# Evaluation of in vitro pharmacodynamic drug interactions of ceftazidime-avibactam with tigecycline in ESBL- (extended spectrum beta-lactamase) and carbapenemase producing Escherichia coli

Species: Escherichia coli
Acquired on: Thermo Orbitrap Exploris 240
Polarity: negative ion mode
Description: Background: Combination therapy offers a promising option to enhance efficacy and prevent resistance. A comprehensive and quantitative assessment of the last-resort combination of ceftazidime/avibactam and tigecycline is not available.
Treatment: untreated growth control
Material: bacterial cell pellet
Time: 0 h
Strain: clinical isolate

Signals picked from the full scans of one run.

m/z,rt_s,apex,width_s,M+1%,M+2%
157.0522,19,4.8e5,3,-,-
159.0678,19,4.4e5,3,-,-
130.0412,19,4.3e5,3,-,-
186.0787,19,4.2e5,3,-,-
163.0628,19,4.1e5,3,-,-
92.0255,19,4.0e5,3,-,-
120.0569,19,3.8e5,3,-,-
118.0412,19,3.3e5,3,-,-
133.0521,19,3.3e5,3,-,-
198.0787,19,3.0e5,2,-,-
131.0365,19,3.0e5,3,-,-
105.0459,19,2.7e5,3,-,-
148.0518,19,2.5e5,3,-,-
172.0631,19,2.5e5,2,-,-
147.0678,19,2.4e5,3,-,-
121.0521,19,2.4e5,3,-,-
82.0299,19,2.3e5,3,-,-
213.0896,19,2.3e5,3,-,-
123.0565,19,2.2e5,3,-,-
65.9986,19,2.2e5,3,-,-
173.0835,19,2.1e5,3,-,-
150.0675,19,2.0e5,3,-,-
225.0896,19,1.9e5,3,-,-
136.0518,19,1.9e5,3,-,-
134.0361,19,1.8e5,3,-,-
200.0943,19,1.8e5,3,-,-
212.0944,19,1.7e5,3,-,-
122.0361,19,1.7e5,3,-,-
175.0627,19,1.7e5,3,-,-
138.0674,19,1.7e5,3,-,-
161.0835,19,1.6e5,3,-,-
144.0569,19,1.6e5,3,-,-
183.0678,19,1.6e5,3,-,-
184.0631,19,1.6e5,3,-,-
189.0784,19,1.5e5,3,-,-
210.0787,19,1.5e5,3,-,-
177.0784,19,1.5e5,3,-,-
96.0568,19,1.5e5,3,-,-
185.0835,19,1.5e5,4,-,-
134.0725,19,1.4e5,3,-,-
116.0255,19,1.4e5,3,-,-
162.0675,19,1.4e5,3,-,-
146.0725,19,1.3e5,3,-,-
237.0896,19,1.2e5,2,-,-
107.0252,19,1.2e5,3,-,-
66.0098,19,1.2e5,7,-,-
202.0736,19,1.1e5,3,-,-
187.0628,19,1.1e5,3,-,-
190.0737,19,1.1e5,3,-,-
104.0255,19,1.1e5,5,-,-
108.0568,19,1.1e5,3,-,-
160.0518,19,1.0e5,3,-,-
205.0732,19,1.0e5,6,-,-
90.0098,19,1.0e5,3,-,-
174.0787,19,1.0e5,3,-,-
216.0892,19,9.9e4,3,-,-
149.0471,19,9.8e4,3,-,-
239.1053,19,9.6e4,4,-,-
161.0471,19,9.5e4,3,-,-
194.9739,19,9.5e4,9,-,-
81.0459,19,9.4e4,3,-,-
156.0569,19,9.3e4,3,-,-
121.0409,19,9.0e4,3,-,-
169.0522,19,8.9e4,3,-,-
158.0725,19,8.9e4,3,-,-
214.0736,19,8.6e4,4,-,-
173.0471,19,8.5e4,4,-,-
61.0181,19,2.0e6,5,-,-
196.0631,19,1.0e5,4,-,-
188.0945,19,9.7e4,4,-,-
227.1053,19,8.3e4,3,-,-
224.0944,19,7.9e4,3,-,-
141.0171,20,6.8e5,6,-,-
109.0408,22,7.0e5,4,-,-
107.0364,22,5.6e5,3,-,-
145.0522,22,4.0e5,3,-,-
132.0569,22,3.5e5,4,-,-
107.0445,22,3.2e5,3,-,-
92.0255,22,2.9e5,4,-,-
130.0412,22,2.6e5,4,-,-
133.0521,22,2.4e5,4,-,-
118.0412,22,2.3e5,3,-,-
131.0365,22,1.8e5,4,-,-
148.0518,22,1.6e5,4,-,-
105.0459,22,1.4e5,4,-,-
116.0256,22,8.3e4,4,-,-
146.0725,22,8.1e4,3,-,-
61.0182,23,1.9e6,4,-,-
101.0609,24,7.4e5,16,-,-
141.0171,24,7.0e5,6,-,-
194.9060,27,1.9e6,9,-,-
83.0251,29,1.0e6,4,-,-
107.0364,29,4.4e5,4,-,-
145.0522,29,3.6e5,4,-,-
132.0569,29,3.3e5,4,-,-
66.0098,29,2.0e5,3,-,-
131.0365,29,1.8e5,4,-,-
96.0568,29,8.9e4,4,-,-
90.0098,29,8.6e4,5,-,-
116.0255,29,8.6e4,4,-,-
121.0297,31,8.5e4,34,-,-
141.0171,33,7.6e5,8,-,-
167.8369,33,4.3e5,22,-,-
61.0182,34,2.0e6,4,-,-
171.0679,34,3.0e5,4,10,-
186.0788,34,2.3e5,4,-,-
213.0897,34,1.6e5,3,-,-
198.0787,34,1.5e5,4,-,-
225.0896,34,1.4e5,3,-,-
172.0632,34,1.3e5,4,-,-
210.0788,34,1.1e5,3,-,-
175.0628,34,1.0e5,4,-,-
184.0631,34,9.6e4,4,-,-
183.0679,34,9.4e4,3,-,-
185.0835,34,9.2e4,3,-,-
212.0944,34,8.8e4,4,-,-
66.0098,35,1.6e5,3,-,-
83.0252,36,1.2e6,4,-,-
109.0408,36,6.1e5,3,-,-
91.0302,36,4.9e5,3,-,-
145.0522,36,3.9e5,3,-,-
124.0518,36,3.5e5,3,-,-
132.0569,36,3.2e5,3,-,-
92.0255,36,2.6e5,3,-,-
133.0521,36,2.4e5,3,-,-
163.0628,36,2.4e5,4,-,-
157.0522,36,2.3e5,4,-,-
159.0679,36,2.3e5,4,-,-
120.0569,36,2.2e5,3,-,-
130.0412,36,2.0e5,3,-,-
118.0412,36,1.9e5,3,-,-
82.0299,36,1.8e5,3,-,-
121.0521,36,1.7e5,3,-,-
147.0678,36,1.6e5,3,-,-
123.0565,36,1.5e5,3,-,-
131.0365,36,1.5e5,2,-,-
105.0459,36,1.4e5,3,-,-
97.0408,36,1.4e5,3,-,-
136.0518,36,1.3e5,3,-,-
65.9986,36,1.3e5,3,-,-
148.0518,36,1.3e5,3,-,-
134.0362,36,1.3e5,3,-,-
122.0361,36,1.3e5,3,-,-
110.0361,36,1.3e5,3,-,-
173.0835,36,1.2e5,4,-,-
150.0675,36,1.1e5,3,-,-
134.0725,36,9.0e4,3,-,-
95.0252,36,8.8e4,3,-,-
144.0569,36,8.8e4,4,-,-
161.0835,36,8.7e4,4,-,-
138.0675,36,8.5e4,3,-,-
146.0725,36,8.5e4,3,-,-
107.0252,36,8.2e4,3,-,-
96.0568,36,8.1e4,3,-,-
61.0182,37,2.0e6,2,-,-
94.9807,38,3.2e5,19,-,-
141.0171,39,7.0e5,7,-,-
171.8320,39,1.8e5,33,-,-
683.5404,40,1.1e6,3,58,-
726.5586,40,3.6e5,3,-,-
673.5116,40,3.0e5,4,40,-
160.9357,40,8.9e4,2,-,-
70.8380,40,1.0e6,3,-,-
727.5664,40,7.5e5,4,53,14
569.4727,40,6.7e5,4,45,-
651.6046,40,6.6e5,4,38,15
581.5265,40,5.8e5,4,28,-
489.2778,40,4.8e5,6,44,-
609.5575,40,4.6e5,4,36,-
705.5976,40,3.8e5,4,59,-
625.5051,40,3.0e5,4,44,-
352.2135,40,2.9e5,6,-,-
485.0692,40,2.8e5,4,-,-
66.1720,40,2.8e5,2,-,-
702.5337,40,2.6e5,5,-,-
701.5298,40,2.6e5,4,-,-
535.3067,40,2.3e5,4,-,-
641.0903,40,2.2e5,6,35,-
653.5322,40,2.0e5,3,-,-
535.5205,40,1.6e5,4,-,-
609.5212,40,1.6e5,4,-,-
665.5841,40,1.1e5,3,-,-
679.5511,40,8.6e4,3,-,-
157.1236,41,2.1e6,2,-,-
313.0788,41,1.8e6,6,-,-
567.5108,41,8.0e5,4,40,18
571.4974,41,5.1e5,7,38,31
366.3383,41,4.4e5,4,25,-
598.5165,41,4.2e5,4,-,-
297.0473,41,3.4e5,5,-,-
314.0777,41,2.8e5,6,-,-
626.5475,41,2.5e5,4,41,-
91.0221,41,2.4e5,5,-,-
599.5299,41,2.2e5,8,-,-
397.2391,41,2.1e5,5,-,-
539.4794,41,1.9e5,4,-,-
651.5203,41,1.8e5,4,-,-
149.0098,41,1.5e5,4,-,-
601.5250,41,1.4e5,5,-,-
384.3489,41,1.1e5,2,-,-
680.5401,41,1.1e5,5,-,-
452.3750,41,1.1e5,4,-,-
713.5512,41,1.1e5,4,-,-
209.1549,41,1.0e5,6,-,-
543.4652,41,9.2e4,4,-,-
409.4057,41,1.4e6,6,33,-
451.4525,41,9.7e5,4,28,-
493.4994,41,6.7e5,4,42,-
449.4369,41,5.3e5,5,31,-
535.5462,41,4.9e5,4,37,-
465.4681,41,4.4e5,5,-,-
109.0408,41,4.2e5,3,-,-
425.3067,41,3.2e5,4,-,-
396.2187,41,2.8e5,4,-,-
166.0406,41,2.7e5,5,-,-
577.5932,41,2.5e5,5,42,-
549.5618,41,2.4e5,4,-,-
107.0364,41,2.4e5,3,-,-
315.0757,41,2.3e5,6,-,-
533.5305,41,2.2e5,4,-,-
848.5336,41,1.7e5,3,-,-
485.4215,41,1.7e5,5,-,-
435.4211,41,1.6e5,3,-,-
393.3748,41,1.6e5,5,-,-
437.4368,41,1.4e5,4,-,-
443.4110,41,1.3e5,3,-,-
527.4684,41,1.3e5,3,-,-
507.4786,41,1.3e5,4,-,-
575.5772,41,1.3e5,4,-,-
235.1216,41,1.2e5,6,-,-
555.5364,41,1.2e5,3,-,-
328.2862,41,1.1e5,3,-,-
491.2659,41,1.1e5,3,-,-
549.5251,41,1.1e5,3,-,-
513.4892,41,1.0e5,3,-,-
515.3019,41,9.7e4,4,-,-
441.3957,41,9.5e4,4,-,-
562.3785,41,8.5e4,2,-,-
487.4367,41,8.3e4,3,-,-
597.5825,41,8.3e4,2,-,-
517.4297,41,8.2e4,2,-,-
61.0181,42,2.1e6,6,-,-
194.9060,42,1.9e6,4,-,-
381.3745,42,1.0e6,5,32,-
407.3900,42,9.5e5,4,30,-
419.2305,42,5.8e5,8,23,-
455.3172,42,5.5e5,5,34,-
423.4213,42,5.3e5,6,35,-
491.4837,42,4.2e5,4,-,-
367.2319,42,4.1e5,4,-,-
428.3750,42,3.7e5,4,-,-
507.5149,42,2.8e5,5,39,-
372.3126,42,2.7e5,4,-,-
351.2335,42,2.3e5,3,-,-
395.2632,42,2.0e5,4,-,-
359.3173,42,1.7e5,5,-,-
471.4422,42,1.6e5,4,-,-
443.2478,42,1.6e5,4,-,-
214.1451,42,1.5e5,6,-,-
619.6401,42,1.4e5,5,-,-
278.1763,42,1.4e5,3,-,-
338.3069,42,1.3e5,4,-,-
399.3485,42,1.1e5,4,-,-
233.1548,43,2.2e6,4,17,-
367.3587,43,2.2e6,5,23,-
250.1451,43,1.2e6,5,17,-
365.3431,43,1.1e6,5,28,10
396.3489,43,1.1e6,5,27,-
349.2423,43,1.0e6,4,19,-
233.1913,43,9.6e5,5,19,-
410.3282,43,8.5e5,5,25,-
417.3229,43,7.8e5,4,-,-
310.2754,43,5.0e5,5,27,-
381.2476,43,3.9e5,4,-,-
437.2413,43,3.7e5,9,-,-
351.3272,43,3.6e5,6,-,-
426.3596,43,3.3e5,4,-,-
481.3325,43,3.2e5,7,-,-
406.2353,43,2.9e5,6,-,-
381.3380,43,2.9e5,6,-,-
527.3379,43,2.9e5,6,-,-
270.2077,43,2.5e5,5,-,-
401.3280,43,2.5e5,5,-,-
379.3588,43,2.4e5,4,-,-
350.3070,43,2.4e5,3,-,-
395.3901,43,2.3e5,5,-,-
179.0383,43,2.3e5,52,-,-
414.3597,43,2.2e5,4,-,-
370.2966,43,2.2e5,4,-,-
401.3641,43,2.0e5,3,-,-
475.3390,43,1.8e5,4,-,-
443.3747,43,1.7e5,3,-,-
429.3956,43,1.5e5,4,-,-
415.3438,43,1.5e5,3,-,-
442.3909,43,1.4e5,4,-,-
159.0678,43,1.4e5,5,-,-
359.2808,43,1.4e5,3,-,-
463.4527,43,1.4e5,3,-,-
226.1814,43,1.3e5,3,-,-
386.3281,43,1.3e5,3,-,-
465.4315,43,1.1e5,4,-,-
527.3016,43,1.1e5,3,-,-
459.3693,43,1.0e5,3,-,-
389.2916,43,1.9e6,6,26,-
412.3438,43,1.8e6,6,23,-
321.2108,43,1.4e6,4,17,-
428.3386,43,1.4e6,6,34,-
155.0019,43,9.0e5,7,-,-
420.2511,43,8.7e5,5,-,-
453.3955,43,4.8e5,8,-,-
365.2373,43,3.7e5,4,-,-
320.1618,43,3.4e5,6,-,-
338.3148,43,3.2e5,4,-,-
415.3071,43,2.8e5,6,-,-
435.3152,43,2.1e5,3,-,-
384.3124,43,2.1e5,9,-,-
347.2269,43,2.0e5,3,-,-
382.2971,43,1.5e5,3,-,-
408.2063,43,1.5e5,4,-,-
387.3488,43,1.4e5,3,-,-
442.3180,43,1.4e5,4,-,-
430.2637,43,1.4e5,2,-,-
364.2862,43,1.3e5,3,-,-
301.2750,43,1.3e5,4,-,-
481.4266,43,1.0e5,3,-,-
323.2958,44,2.0e6,6,27,-
248.1658,44,1.5e6,4,18,-
714.4516,44,9.9e5,3,42,-
353.3429,44,5.1e5,5,-,-
787.5124,44,4.1e5,9,-,-
298.1660,44,3.2e5,4,-,-
668.4314,44,2.4e5,3,-,-
387.2760,44,1.8e5,4,-,-
402.2326,44,1.4e5,4,-,-
439.3795,44,1.4e5,4,-,-
388.2249,44,1.4e5,3,-,-
357.2654,44,1.4e5,3,-,-
223.0285,45,2.2e6,4,-,-
381.2324,45,2.0e6,4,27,-
379.2528,45,1.5e6,3,17,-
295.2643,45,1.2e6,5,-,-
353.2162,45,9.4e5,5,28,-
658.5165,45,9.2e5,4,34,-
700.4363,45,8.7e5,3,-,-
240.0594,45,8.5e5,4,-,-
167.1443,45,7.8e5,3,-,-
425.2585,45,7.6e5,4,29,-
489.3255,45,4.0e5,6,-,-
469.2844,45,3.8e5,5,-,-
254.1399,45,3.5e5,4,-,-
223.1342,45,3.5e5,6,-,-
432.2794,45,3.5e5,4,-,-
430.3545,45,3.3e5,6,-,-
307.2643,45,3.2e5,6,-,-
154.0638,45,3.1e5,3,-,-
423.3848,45,3.0e5,4,-,-
417.2117,45,2.9e5,6,-,-
403.2354,45,2.8e5,7,-,-
388.2994,45,2.4e5,5,-,-
408.2147,45,2.3e5,5,-,-
225.0254,45,2.3e5,2,-,-
425.3641,45,2.2e5,4,-,-
426.2173,45,1.9e5,4,-,-
329.2701,45,1.8e5,3,-,-
403.3076,45,1.4e5,4,-,-
193.0872,45,1.9e6,3,10,-
353.2009,45,1.8e6,4,14,-
319.2315,45,1.4e6,4,-,-
337.3115,45,1.3e6,5,-,-
410.2221,45,1.3e6,4,28,43
120.9013,45,7.8e5,8,-,-
249.1498,45,7.1e5,4,-,-
134.8948,45,6.9e5,5,-,-
305.2488,45,6.4e5,4,-,-
191.1079,45,5.3e5,4,-,-
565.5201,45,4.6e5,4,-,-
224.0281,45,4.6e5,4,-,-
353.3067,45,4.5e5,6,-,-
686.4202,45,4.0e5,4,-,-
656.5004,45,3.8e5,4,-,-
70.8166,45,3.5e5,4,-,-
404.2940,45,3.4e5,4,-,-
363.2217,45,2.8e5,4,-,-
421.2543,45,2.4e5,6,-,-
495.3806,45,2.4e5,3,-,-
275.2228,45,2.4e5,7,-,-
329.1528,45,1.9e5,3,-,-
397.3332,45,1.6e5,6,-,-
351.2213,46,1.5e6,4,-,-
539.5049,46,1.3e6,4,18,-
511.4735,46,1.0e6,4,-,-
309.2802,46,1.0e6,6,24,-
630.4850,46,9.1e5,4,54,-
537.4890,46,8.9e5,4,43,-
461.2944,46,5.7e5,6,-,-
377.2372,46,5.6e5,4,-,-
63.8088,46,5.1e5,5,-,-
341.2704,46,3.4e5,3,-,-
333.2288,46,2.9e5,3,-,-
136.8919,46,2.6e5,4,-,-
